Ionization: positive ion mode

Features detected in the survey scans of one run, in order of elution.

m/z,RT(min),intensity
100.516,6.16,1.2e1
141.965,6.17,3.8e1
158.008,6.17,3.4e1
115.972,6.17,1.5e1
130.011,6.18,1.8e1
171.996,6.19,1.3e1
186.955,6.21,3.7e1
102.017,6.22,1.3e1
557.136,6.23,7.4e1
114.977,6.23,1.3e1
342.301,6.24,3.0e1
158.003,6.25,3.4e1
154.990,6.25,2.0e1
130.015,6.25,1.9e1
130.970,6.27,6.7e1
115.969,6.27,1.5e1
111.986,6.27,2.0e1
690.164,6.28,5.0e1
527.119,6.29,2.0e1
171.996,6.29,1.9e1
111.992,6.30,2.4e1
169.975,6.30,1.5e1
209.152,6.31,3.2e1
154.995,6.31,2.1e1
215.163,6.31,2.0e1
161.135,6.32,5.0e1
683.317,6.32,5.0e1
197.154,6.32,3.7e1
394.221,6.32,1.8e1
257.219,6.33,6.7e1
643.326,6.33,4.5e1
715.263,6.33,3.7e1
457.087,6.35,3.0e1
141.961,6.36,3.4e1
493.109,6.36,1.5e1
112.021,6.37,2.7e1
128.956,6.38,6.5e1
171.989,6.38,1.5e1
832.095,6.39,2.9e1
600.306,6.39,1.8e1
